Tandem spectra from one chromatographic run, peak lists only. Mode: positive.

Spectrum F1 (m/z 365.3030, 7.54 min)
363.2879 (22) | 365.3033 (100)

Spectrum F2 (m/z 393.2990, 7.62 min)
81.0712 (2) | 86.0958 (4) | 109.1004 (2) | 111.1177 (2) | 117.0670 (1)
132.1011 (14) | 236.9495 (2) | 305.2283 (2) | 327.2379 (3) | 332.1959 (2)
337.0945 (2) | 350.3427 (2) | 357.3263 (2) | 375.3249 (2) | 377.3304 (2)
391.3021 (2) | 391.4251 (2) | 393.2973 (100)

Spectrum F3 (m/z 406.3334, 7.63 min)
98.0326 (6) | 120.0806 (8) | 135.1152 (5) | 155.0133 (7) | 162.1175 (6)
291.2054 (7) | 321.2025 (7) | 339.2227 (15) | 340.1970 (5) | 347.1771 (15)
347.3097 (8) | 357.2316 (14) | 360.3053 (9) | 361.3342 (6) | 362.3382 (6)
365.3018 (6) | 404.3323 (5) | 406.3287 (100)

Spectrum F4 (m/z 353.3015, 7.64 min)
75.0239 (3) | 83.0835 (4) | 93.0724 (3) | 94.0688 (3) | 130.0378 (2)
130.0861 (3) | 143.0958 (4) | 146.0741 (3) | 191.1389 (2) | 225.1060 (2)
296.2752 (3) | 302.0441 (3) | 334.8698 (2) | 335.2996 (5) | 351.1961 (3)
351.2276 (3) | 351.2866 (22) | 353.3050 (100)

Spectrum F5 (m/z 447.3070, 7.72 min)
117.0723 (3) | 118.0733 (3) | 140.0643 (6) | 140.1050 (3) | 241.1436 (3)
255.9657 (3) | 284.7967 (3) | 324.2775 (3) | 383.4507 (4) | 385.2148 (3)
419.3969 (3) | 424.8141 (5) | 431.4405 (4) | 444.8457 (3) | 445.2368 (7)
445.2677 (4) | 445.3042 (3) | 447.3101 (100)

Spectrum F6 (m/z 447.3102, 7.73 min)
91.0537 (10) | 98.1038 (4) | 150.0938 (6) | 165.0921 (6) | 193.1543 (5)
202.0224 (4) | 254.9668 (7) | 255.1249 (4) | 321.1511 (4) | 325.0296 (6)
367.3212 (6) | 376.3814 (4) | 385.1024 (5) | 411.0253 (8) | 429.2988 (5)
445.2783 (4) | 445.3360 (4) | 447.3079 (100)

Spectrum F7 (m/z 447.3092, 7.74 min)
109.0996 (4) | 119.0530 (6) | 129.0699 (4) | 132.0103 (7) | 142.1142 (4)
157.9549 (5) | 187.0973 (5) | 227.0805 (5) | 323.2581 (5) | 324.1350 (4)
336.2660 (5) | 338.2555 (6) | 400.3552 (4) | 405.3427 (4) | 427.4165 (6)
445.2415 (7) | 445.3672 (9) | 447.3100 (100)

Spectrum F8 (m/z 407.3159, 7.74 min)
135.0896 (7) | 151.0867 (7) | 191.1070 (6) | 198.9627 (8) | 258.1222 (6)
268.0714 (9) | 312.1890 (7) | 327.3140 (7) | 333.3341 (7) | 346.2035 (7)
378.3779 (6) | 384.7758 (8) | 385.7627 (6) | 395.7941 (8) | 405.2983 (11)
405.3820 (11) | 405.4400 (8) | 407.3186 (100)

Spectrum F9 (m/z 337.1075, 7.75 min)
95.0855 (4) | 139.0348 (2) | 139.0851 (3) | 149.1134 (3) | 153.1074 (3)
177.1638 (2) | 194.0897 (2) | 218.8644 (2) | 248.0862 (2) | 251.2446 (2)
271.1978 (4) | 305.2913 (2) | 317.3034 (3) | 327.1805 (3) | 335.1682 (2)
335.2558 (6) | 335.3067 (19) | 337.1045 (100)

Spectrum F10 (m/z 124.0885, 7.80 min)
74.9364 (5) | 83.0610 (10) | 115.9648 (6) | 124.0859 (100)

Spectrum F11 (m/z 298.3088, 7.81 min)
116.1087 (5) | 127.1044 (5) | 130.0873 (6) | 254.1479 (6) | 256.2598 (12)
257.2182 (6) | 258.2614 (7) | 279.2601 (4) | 296.2946 (5) | 298.3118 (100)

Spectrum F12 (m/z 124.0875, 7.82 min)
115.9645 (6) | 124.0862 (100)

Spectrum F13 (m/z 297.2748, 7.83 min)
83.0871 (66) | 94.0742 (69) | 97.0671 (72) | 111.0727 (66) | 125.0971 (72)
135.1005 (72) | 149.1289 (100) | 151.1503 (94) | 163.1441 (72) | 200.9848 (69)
209.1904 (88) | 213.1714 (81) | 213.2220 (72) | 231.2061 (88) | 256.2703 (88)
279.2589 (75) | 280.1377 (72) | 282.1474 (72)

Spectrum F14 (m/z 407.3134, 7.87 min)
123.1023 (3) | 155.0147 (3) | 184.0699 (3) | 205.0806 (3) | 219.7617 (4)
247.2111 (2) | 261.1595 (2) | 271.2845 (3) | 282.2760 (3) | 333.3283 (2)
351.1428 (3) | 364.4146 (3) | 379.6670 (6) | 386.3068 (3) | 387.3466 (3)
405.2242 (3) | 407.3133 (100)

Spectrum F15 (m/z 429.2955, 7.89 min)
85.0249 (6) | 117.9769 (7) | 129.1453 (4) | 130.0665 (4) | 147.0388 (21)
226.9201 (4) | 226.9510 (6) | 285.2716 (6) | 327.2231 (52) | 328.2294 (9)
337.7450 (6) | 356.2026 (7) | 375.1806 (4) | 407.7192 (4) | 426.3605 (8)
427.2749 (8) | 427.3591 (18) | 429.2945 (100)

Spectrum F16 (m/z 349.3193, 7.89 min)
76.9341 (6) | 109.1035 (10) | 123.1204 (6) | 137.1359 (5) | 139.0849 (7)
151.1449 (4) | 163.9169 (7) | 179.1173 (5) | 179.1701 (7) | 181.1002 (7)
191.8881 (10) | 195.0699 (7) | 229.1067 (6) | 257.2299 (5) | 307.2582 (4)
310.3502 (5) | 347.3455 (6) | 349.3233 (100)

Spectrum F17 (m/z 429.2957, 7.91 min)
83.0742 (7) | 90.9769 (6) | 120.0814 (11) | 121.1022 (5) | 126.0924 (7)
147.0229 (7) | 147.0388 (5) | 165.0916 (10) | 191.1103 (6) | 226.9536 (10)
261.8838 (5) | 327.1864 (6) | 327.2296 (27) | 328.2308 (8) | 355.3187 (7)
412.4198 (10) | 427.3056 (13) | 429.2951 (100)

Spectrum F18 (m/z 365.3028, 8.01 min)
77.0067 (4) | 82.9414 (3) | 95.0884 (5) | 151.0762 (3) | 157.1294 (3)
159.9689 (5) | 165.1646 (4) | 188.0760 (4) | 197.0474 (3) | 214.2133 (3)
215.1836 (3) | 277.1144 (4) | 305.1870 (5) | 320.8377 (6) | 345.3184 (3)
363.1432 (4) | 363.3004 (13) | 365.3048 (100)

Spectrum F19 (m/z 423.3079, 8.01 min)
132.1015 (12) | 135.1133 (5) | 154.9882 (5) | 155.0110 (10) | 181.0311 (5)
194.0116 (7) | 203.0265 (6) | 219.0333 (7) | 242.8576 (8) | 359.2097 (6)
367.2813 (5) | 377.2130 (14) | 379.1765 (5) | 395.2224 (7) | 415.2448 (5)
421.2396 (21) | 421.3215 (11) | 423.3111 (100)

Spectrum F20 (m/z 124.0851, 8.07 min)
115.9604 (2) | 124.0871 (100)

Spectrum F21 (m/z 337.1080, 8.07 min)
102.0881 (4) | 111.1155 (3) | 123.0854 (6) | 151.0752 (3) | 171.1394 (3)
218.8595 (3) | 237.0990 (3) | 243.1895 (5) | 298.3181 (6) | 305.1554 (3)
317.3009 (16) | 318.3062 (5) | 320.6574 (3) | 335.2222 (6) | 335.2538 (3)
335.3087 (18) | 337.1039 (100)

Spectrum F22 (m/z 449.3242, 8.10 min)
86.0573 (4) | 123.0839 (7) | 129.0697 (4) | 156.0649 (6) | 184.8718 (6)
187.0380 (6) | 243.2094 (7) | 280.2995 (4) | 285.0447 (5) | 288.1494 (6)
304.0183 (6) | 359.2843 (6) | 383.3327 (5) | 415.3336 (8) | 427.2005 (5)
433.2719 (8) | 447.2958 (8) | 449.3256 (100)

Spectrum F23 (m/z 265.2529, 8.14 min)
80.9326 (6) | 81.0694 (6) | 83.0840 (7) | 85.0655 (9) | 127.1088 (8)
128.9564 (6) | 139.0923 (8) | 157.0985 (6) | 165.1124 (7) | 165.1308 (11)
179.1079 (11) | 182.1519 (6) | 190.0037 (10) | 193.0988 (8) | 232.0931 (6)
247.2523 (6) | 248.2502 (6) | 265.2543 (100)

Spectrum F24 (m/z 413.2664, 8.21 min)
81.0666 (4) | 95.0882 (4) | 109.0983 (11) | 127.0804 (4) | 148.0794 (3)
158.9599 (3) | 189.0094 (5) | 217.0070 (3) | 246.7696 (5) | 297.1857 (3)
301.1420 (12) | 333.2267 (4) | 371.1565 (6) | 396.4264 (3) | 397.3524 (3)
411.1373 (4) | 411.3369 (9) | 413.2689 (100)

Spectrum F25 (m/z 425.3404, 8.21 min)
81.0669 (9) | 93.0669 (6) | 107.0851 (13) | 109.0947 (7) | 111.0658 (8)
118.0495 (14) | 157.1004 (7) | 162.1033 (8) | 229.2007 (8) | 269.3008 (6)
284.8084 (6) | 310.8228 (9) | 338.8025 (10) | 378.3455 (8) | 391.6994 (6)
423.3254 (10) | 423.3543 (11) | 425.3418 (100)

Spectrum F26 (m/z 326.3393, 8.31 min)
90.9758 (6) | 97.0873 (6) | 115.9641 (7) | 119.0694 (6) | 121.1023 (6)
123.1212 (6) | 143.0840 (5) | 236.8938 (5) | 261.8954 (14) | 267.2853 (8)
279.9146 (9) | 284.2966 (44) | 285.2682 (6) | 285.2969 (21) | 286.2587 (6)
286.8206 (5) | 324.3276 (14) | 326.3425 (100)

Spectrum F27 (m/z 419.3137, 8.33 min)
113.0490 (5) | 176.0397 (9) | 189.9516 (7) | 190.0975 (5) | 213.0464 (11)
227.1832 (9) | 258.0584 (6) | 270.2832 (6) | 297.1367 (5) | 308.8492 (5)
331.2591 (10) | 347.3458 (6) | 375.3114 (7) | 413.3128 (5) | 416.8872 (8)
417.2619 (7) | 417.3216 (7) | 419.3152 (100)

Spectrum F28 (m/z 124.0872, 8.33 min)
116.9727 (4) | 124.0861 (100)

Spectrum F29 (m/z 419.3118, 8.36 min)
82.9430 (2) | 90.9578 (2) | 96.9223 (2) | 122.0282 (4) | 126.0275 (2)
216.9197 (6) | 222.9446 (3) | 226.9567 (3) | 254.1385 (3) | 310.8422 (2)
331.2592 (4) | 361.3416 (2) | 376.3021 (2) | 392.3045 (2) | 401.3925 (2)
417.3037 (3) | 417.4017 (2) | 419.3144 (100)

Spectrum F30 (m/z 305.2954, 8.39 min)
121.0733 (3) | 122.0850 (7) | 123.0902 (7) | 136.1002 (5) | 137.1114 (4)
161.1322 (2) | 166.0271 (2) | 260.2503 (6) | 262.1490 (3) | 279.1040 (4)
288.2473 (3) | 290.2653 (3) | 302.9962 (3) | 305.2925 (100)

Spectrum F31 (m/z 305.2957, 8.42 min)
85.0996 (8) | 123.0903 (14) | 137.1087 (7) | 141.9784 (9) | 181.0029 (6)
195.0294 (8) | 223.0764 (12) | 247.1008 (6) | 282.1870 (7) | 290.2655 (23)
305.2986 (100)

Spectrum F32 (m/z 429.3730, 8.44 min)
76.0390 (4) | 81.0681 (4) | 119.0878 (3) | 123.1212 (5) | 133.0992 (4)
143.0852 (4) | 157.1603 (4) | 158.9540 (4) | 201.1248 (6) | 211.1463 (5)
218.1636 (5) | 352.3997 (4) | 368.9856 (4) | 370.3194 (4) | 427.2383 (4)
427.3088 (7) | 427.3694 (4) | 429.3775 (100)

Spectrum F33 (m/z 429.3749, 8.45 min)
132.1023 (7) | 135.0992 (9) | 137.0720 (7) | 172.0876 (9) | 179.0331 (8)
190.9070 (11) | 193.1978 (8) | 226.9505 (14) | 229.1992 (9) | 325.7333 (7)
388.7544 (7) | 393.3430 (15) | 394.7606 (11) | 396.7556 (9) | 411.1908 (10)
427.3037 (10) | 427.3580 (15) | 429.3694 (100)

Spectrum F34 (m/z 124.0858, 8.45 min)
83.0600 (2) | 84.0551 (3) | 107.0573 (2) | 116.9699 (2) | 124.0863 (100)

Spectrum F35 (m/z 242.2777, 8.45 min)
99.1167 (72) | 135.0822 (92) | 183.0621 (100) | 184.8881 (100)

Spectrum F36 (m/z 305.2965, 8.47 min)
80.9494 (4) | 96.0843 (4) | 123.0921 (19) | 124.0936 (3) | 135.0721 (3)
136.0959 (3) | 137.1023 (3) | 153.0061 (5) | 233.0406 (4) | 245.7497 (3)
262.8330 (4) | 264.1526 (3) | 290.2795 (3) | 303.1783 (3) | 305.2954 (100)

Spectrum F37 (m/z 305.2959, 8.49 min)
87.0464 (2) | 95.0650 (4) | 118.0634 (3) | 122.0841 (2) | 123.0943 (11)
124.0953 (4) | 135.0882 (2) | 149.1018 (3) | 167.0453 (3) | 169.1011 (2)
198.8517 (3) | 280.8952 (2) | 290.2788 (2) | 305.2955 (100)

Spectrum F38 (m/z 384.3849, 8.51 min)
95.0816 (3) | 97.1003 (3) | 99.1173 (3) | 100.0772 (3) | 142.1259 (4)
159.0266 (4) | 198.1868 (3) | 218.9178 (4) | 227.2679 (5) | 253.1989 (3)
268.2587 (3) | 323.3229 (4) | 338.3377 (5) | 355.0753 (3) | 367.3559 (13)
368.3507 (3) | 382.3668 (5) | 384.3861 (100)

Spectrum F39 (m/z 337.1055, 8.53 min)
83.0850 (6) | 88.0694 (6) | 95.0847 (5) | 97.1032 (6) | 123.0082 (6)
125.1328 (5) | 136.1032 (5) | 165.1459 (5) | 169.0366 (7) | 169.0586 (5)
171.0844 (5) | 227.2233 (7) | 271.2507 (4) | 289.2514 (5) | 291.2669 (7)
335.1604 (6) | 335.3111 (6) | 337.1086 (100)

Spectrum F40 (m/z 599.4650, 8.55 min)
83.0866 (6) | 117.0925 (7) | 162.1184 (7) | 173.0935 (5) | 190.9047 (7)
298.2545 (7) | 318.2183 (6) | 321.2408 (13) | 323.2837 (6) | 325.2548 (6)
327.2016 (7) | 437.1419 (7) | 451.2643 (7) | 535.0892 (6) | 581.4557 (7)
582.4687 (9) | 597.4529 (6) | 599.4647 (100)

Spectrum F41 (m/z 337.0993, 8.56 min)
100.0724 (78) | 111.0760 (61) | 152.1309 (81) | 169.0034 (69) | 182.8940 (64)
195.1655 (44) | 235.1799 (83) | 255.8697 (50) | 263.2383 (100) | 269.8709 (69)
271.1229 (75) | 277.1410 (47) | 319.2773 (89) | 334.8950 (44) | 335.1714 (44)
335.2232 (64)

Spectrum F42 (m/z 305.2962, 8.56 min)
91.0545 (2) | 109.0375 (4) | 123.0901 (14) | 151.1206 (4) | 160.0295 (2)
212.2062 (3) | 277.2607 (3) | 303.1491 (5) | 303.6965 (3) | 305.2954 (100)

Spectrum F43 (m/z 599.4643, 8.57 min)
81.0701 (5) | 116.0729 (5) | 157.1052 (5) | 226.9528 (4) | 269.2247 (6)
282.2787 (5) | 301.2157 (6) | 302.2284 (5) | 319.2285 (9) | 333.2786 (5)
453.8253 (5) | 454.3806 (5) | 581.4601 (12) | 582.4576 (8) | 596.4020 (6)
596.4887 (6) | 597.4601 (7) | 599.4641 (100)

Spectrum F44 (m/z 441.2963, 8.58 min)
127.0742 (3) | 155.0933 (3) | 162.9120 (3) | 173.0173 (4) | 195.1087 (3)
241.9506 (5) | 276.9910 (3) | 280.3005 (3) | 324.7997 (5) | 340.3361 (3)
375.8091 (3) | 379.3064 (3) | 396.2380 (3) | 397.1266 (3) | 397.2605 (3)
438.5050 (9) | 439.5038 (3) | 441.2982 (100)

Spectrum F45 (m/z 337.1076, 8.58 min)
85.0988 (44) | 97.1020 (41) | 125.0997 (37) | 153.1217 (56) | 174.9897 (31)
177.1201 (37) | 178.9993 (39) | 184.0720 (37) | 197.0454 (33) | 197.0885 (48)
215.0883 (37) | 222.9801 (50) | 265.1033 (43) | 279.1593 (65) | 303.3069 (48)
321.2588 (37) | 335.1954 (39) | 335.3134 (100)

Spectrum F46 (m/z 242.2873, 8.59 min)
97.0963 (4) | 175.1188 (4) | 196.1305 (4) | 202.9929 (4) | 223.0953 (4)
242.2839 (100)

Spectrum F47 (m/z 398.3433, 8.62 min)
85.0274 (57) | 95.0875 (30) | 98.9807 (24) | 119.0838 (26) | 124.1283 (30)
130.0653 (26) | 132.0686 (31) | 133.0979 (45) | 136.1221 (25) | 184.8937 (30)
265.2542 (27) | 284.8255 (31) | 311.2955 (74) | 312.3000 (30) | 395.3502 (25)
395.3765 (29) | 396.3564 (100) | 396.3921 (32)

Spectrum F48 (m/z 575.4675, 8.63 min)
120.0816 (4) | 121.1067 (4) | 139.0433 (5) | 139.1138 (5) | 163.0741 (4)
164.0124 (5) | 207.1408 (5) | 283.2617 (6) | 289.2199 (5) | 291.2036 (5)
295.2290 (12) | 321.2481 (6) | 322.6934 (5) | 462.4415 (5) | 512.4083 (4)
540.4095 (5) | 573.4954 (22) | 575.4665 (100)

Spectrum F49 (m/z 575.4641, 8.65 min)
90.9745 (2) | 97.1015 (3) | 158.9707 (3) | 166.9444 (3) | 181.1230 (3)
190.9018 (2) | 205.1957 (2) | 293.2170 (2) | 295.2228 (19) | 296.2216 (7)
321.2435 (5) | 322.2390 (2) | 458.3443 (2) | 505.4435 (6) | 572.5138 (4)
573.3040 (3) | 573.4747 (7) | 575.4672 (100)

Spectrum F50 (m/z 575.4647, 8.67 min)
90.9767 (2) | 184.8943 (2) | 186.8914 (2) | 200.9531 (2) | 265.2715 (2)
277.2213 (4) | 282.2723 (2) | 292.2166 (2) | 295.2234 (4) | 321.2412 (18)
322.2462 (4) | 415.7896 (2) | 504.4376 (5) | 554.5090 (2) | 572.5150 (3)
573.4153 (4) | 573.5047 (7) | 575.4658 (100)

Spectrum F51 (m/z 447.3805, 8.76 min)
79.0570 (10) | 121.1031 (8) | 143.0868 (5) | 151.0747 (6) | 153.1619 (5)
161.1328 (7) | 197.1907 (5) | 200.9668 (6) | 251.1578 (8) | 315.2706 (6)
344.2291 (5) | 346.7973 (5) | 360.3223 (5) | 384.7717 (5) | 445.2436 (9)
445.3847 (11) | 445.5038 (5) | 447.3784 (100)

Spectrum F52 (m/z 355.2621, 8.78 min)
119.0868 (10) | 123.0800 (5) | 131.0875 (8) | 135.1155 (5) | 147.1196 (5)
149.1328 (5) | 170.1068 (6) | 171.1208 (9) | 184.8871 (8) | 185.1319 (5)
213.1656 (5) | 225.1786 (7) | 229.1523 (6) | 240.1767 (8) | 246.1524 (6)
338.3505 (6) | 353.6588 (7) | 355.2656 (100)

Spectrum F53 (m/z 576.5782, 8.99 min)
115.9623 (10) | 151.1127 (15) | 157.1018 (12) | 186.1335 (11) | 236.2367 (23)
237.2425 (13) | 264.2714 (56) | 277.2156 (100) | 278.2176 (26) | 282.2783 (17)
283.2650 (13) | 295.2249 (83) | 296.2313 (15) | 324.2691 (18) | 414.7721 (16)
558.5708 (12) | 573.4771 (12) | 573.5283 (11)

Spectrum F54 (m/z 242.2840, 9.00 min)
85.0996 (15) | 90.9777 (5) | 108.0514 (4) | 162.8771 (4) | 184.8916 (14)
201.1145 (4) | 222.1189 (5) | 238.8833 (7) | 242.2871 (100)

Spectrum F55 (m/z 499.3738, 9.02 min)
95.0769 (5) | 158.9674 (6) | 160.9612 (5) | 184.8884 (5) | 212.0013 (6)
217.1235 (5) | 226.9503 (10) | 245.1488 (15) | 246.1338 (5) | 284.8087 (4)
299.1945 (39) | 301.2061 (5) | 305.8193 (5) | 327.2249 (36) | 362.9261 (10)
480.4770 (8) | 496.4621 (8) | 499.3733 (100)

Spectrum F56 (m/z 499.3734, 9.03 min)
90.9759 (16) | 180.9215 (8) | 217.1164 (22) | 226.9503 (16) | 228.2164 (7)
245.1451 (9) | 270.2797 (31) | 284.8173 (22) | 299.1946 (25) | 300.1962 (14)
327.2243 (53) | 328.2291 (10) | 344.1897 (7) | 480.4879 (19) | 481.4731 (9)
496.8596 (10) | 497.4288 (7) | 499.3733 (100)

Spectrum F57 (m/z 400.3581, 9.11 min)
81.0709 (8) | 85.0254 (7) | 93.0657 (5) | 112.0742 (7) | 119.0785 (6)
133.1039 (8) | 157.0965 (6) | 159.1160 (5) | 165.0861 (6) | 287.1342 (8)
303.8290 (5) | 324.8528 (5) | 325.8417 (6) | 346.9917 (9) | 383.3419 (7)
390.2372 (5) | 398.1852 (6) | 400.3596 (100)

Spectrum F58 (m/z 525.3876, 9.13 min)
90.9751 (7) | 109.1071 (9) | 184.8872 (6) | 188.9041 (8) | 190.9026 (31)
192.1443 (8) | 245.1529 (26) | 282.2760 (7) | 299.2577 (10) | 325.2159 (49)
326.2150 (8) | 401.0214 (9) | 410.7720 (10) | 492.4829 (10) | 522.2263 (7)
522.5989 (12) | 523.6053 (11) | 525.3879 (100)

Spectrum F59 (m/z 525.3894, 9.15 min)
97.0778 (2) | 165.1622 (3) | 184.8889 (4) | 192.8994 (2) | 243.1079 (2)
245.1482 (34) | 246.1538 (6) | 252.8761 (5) | 270.3284 (2) | 325.2119 (64)
326.2110 (8) | 483.0016 (3) | 485.3602 (3) | 520.7498 (3) | 522.6029 (10)
523.4121 (2) | 523.5986 (6) | 525.3907 (100)

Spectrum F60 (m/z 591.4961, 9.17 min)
245.1532 (12) | 284.8197 (2) | 307.2299 (4) | 309.2452 (8) | 314.2851 (3)
323.2549 (8) | 324.2542 (2) | 325.2127 (10) | 503.4045 (3) | 504.1249 (2)
525.3924 (21) | 526.3953 (7) | 527.3832 (2) | 588.4932 (3) | 588.5550 (8)
589.4812 (12) | 589.5402 (2) | 591.4961 (100)

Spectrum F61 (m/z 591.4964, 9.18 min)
80.9475 (7) | 82.9472 (11) | 245.1467 (12) | 292.2347 (4) | 309.2451 (12)
313.2746 (8) | 325.2079 (6) | 431.3936 (5) | 453.2321 (5) | 525.3385 (5)
525.3953 (15) | 526.3945 (10) | 532.4729 (27) | 533.4734 (7) | 588.5507 (21)
589.4819 (11) | 589.8774 (4) | 591.4952 (100)

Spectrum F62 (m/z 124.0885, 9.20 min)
107.0580 (2) | 116.9710 (1) | 124.0865 (100)

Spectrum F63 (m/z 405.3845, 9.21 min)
139.0854 (13) | 151.0880 (6) | 195.1190 (6) | 216.9775 (5) | 296.1016 (4)
300.0423 (5) | 327.2742 (6) | 337.2355 (5) | 348.2814 (3) | 364.7758 (4)
405.3869 (100)

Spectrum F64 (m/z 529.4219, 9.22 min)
95.0835 (15) | 132.9888 (16) | 151.1496 (21) | 158.9674 (35) | 190.9032 (80)
207.0668 (16) | 226.9377 (56) | 227.1247 (15) | 248.1669 (28) | 271.1996 (16)
332.2973 (14) | 460.8132 (16) | 473.0019 (15) | 490.9492 (17) | 514.5412 (25)
526.8365 (17) | 527.2937 (20) | 529.4250 (100)

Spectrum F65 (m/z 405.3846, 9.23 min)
78.9775 (7) | 138.0725 (6) | 198.9987 (6) | 200.9552 (7) | 203.0675 (6)
206.0690 (7) | 266.9688 (6) | 293.1307 (9) | 320.8580 (5) | 338.3210 (11)
347.1337 (7) | 347.1753 (7) | 361.2556 (6) | 395.7730 (6) | 403.2828 (5)
403.4410 (10) | 405.3851 (100)

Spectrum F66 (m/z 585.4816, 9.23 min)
171.0224 (5) | 221.9403 (6) | 263.2384 (5) | 264.2681 (28) | 265.2731 (7)
282.2783 (12) | 295.2571 (6) | 307.2632 (6) | 311.3005 (6) | 352.7946 (5)
551.3987 (8) | 568.5173 (12) | 569.4996 (8) | 581.7762 (6) | 582.3780 (10)
582.8688 (11) | 583.4316 (9) | 585.4883 (100)

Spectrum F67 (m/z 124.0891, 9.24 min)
83.0597 (2) | 84.0562 (1) | 97.0777 (2) | 107.0615 (1) | 124.0863 (100)

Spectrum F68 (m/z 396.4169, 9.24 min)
81.0683 (11) | 90.9764 (49) | 101.0892 (7) | 117.0402 (9) | 121.1017 (10)
153.1251 (8) | 158.9644 (37) | 172.1676 (7) | 184.8858 (9) | 197.1070 (9)
213.1258 (9) | 226.9520 (33) | 259.0810 (7) | 315.1513 (8) | 374.2084 (8)
377.2058 (8) | 394.2137 (10) | 396.4198 (100)

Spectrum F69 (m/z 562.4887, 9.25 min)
97.0922 (2) | 217.0871 (2) | 226.9523 (3) | 262.1408 (2) | 263.2404 (2)
276.1832 (2) | 331.0902 (2) | 333.2801 (4) | 334.2819 (4) | 370.7949 (2)
393.0079 (2) | 432.1541 (2) | 544.3808 (2) | 559.3694 (3) | 559.4123 (3)
559.4885 (10) | 560.4902 (5) | 562.4891 (100)

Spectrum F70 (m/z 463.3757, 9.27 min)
90.9770 (8) | 91.0387 (3) | 95.0864 (4) | 107.9637 (4) | 148.0812 (3)
158.9612 (4) | 165.0889 (5) | 183.0405 (4) | 224.0318 (3) | 226.9492 (15)
252.8708 (3) | 333.2628 (5) | 333.2844 (7) | 350.2130 (4) | 355.8651 (3)
414.3298 (3) | 460.8901 (5) | 463.3755 (100)

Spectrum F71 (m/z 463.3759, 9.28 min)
90.9738 (7) | 134.0605 (3) | 158.9666 (6) | 165.0925 (4) | 175.1827 (3)
185.8903 (2) | 193.0810 (3) | 200.9539 (3) | 226.9536 (21) | 255.9831 (3)
264.0309 (3) | 273.1030 (2) | 333.2534 (3) | 334.2837 (2) | 387.4579 (4)
460.3751 (3) | 461.2703 (6) | 463.3754 (100)

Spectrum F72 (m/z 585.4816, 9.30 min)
90.9746 (3) | 131.0852 (2) | 189.0772 (2) | 216.9240 (4) | 237.2041 (2)
247.2417 (2) | 264.2676 (4) | 265.2520 (4) | 305.2489 (3) | 313.2886 (3)
333.2770 (3) | 435.2944 (3) | 568.4896 (3) | 582.3683 (7) | 582.8678 (5)
583.3665 (4) | 583.8994 (4) | 585.4870 (100)

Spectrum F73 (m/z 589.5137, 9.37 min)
120.9852 (4) | 123.1170 (3) | 135.1161 (6) | 137.1348 (4) | 143.1030 (4)
152.9988 (3) | 177.1669 (4) | 265.2549 (8) | 279.7720 (3) | 284.2664 (4)
285.2716 (5) | 286.2732 (4) | 305.2502 (6) | 311.2943 (9) | 586.4924 (34)
587.4980 (100) | 587.7971 (4) | 589.5182 (61)

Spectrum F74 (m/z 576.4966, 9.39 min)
87.0436 (4) | 100.0815 (5) | 252.0745 (6) | 253.1154 (6) | 266.2821 (22)
267.2922 (13) | 279.1714 (5) | 299.2560 (6) | 444.0845 (5) | 448.9085 (9)
560.5731 (9) | 573.3652 (10) | 573.4396 (5) | 573.5214 (10) | 574.4401 (7)
574.4771 (8) | 574.5459 (6) | 576.4909 (100)

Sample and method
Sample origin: Homo sapiens
Instrument: impact
This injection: material: feces; time: day 2; clinical group: healthy; extract: ethanol-water (9:1); method: C18 reverse phase, ESI positive, Maxis Impact HD
Study: Malawi Legume Study
Accession: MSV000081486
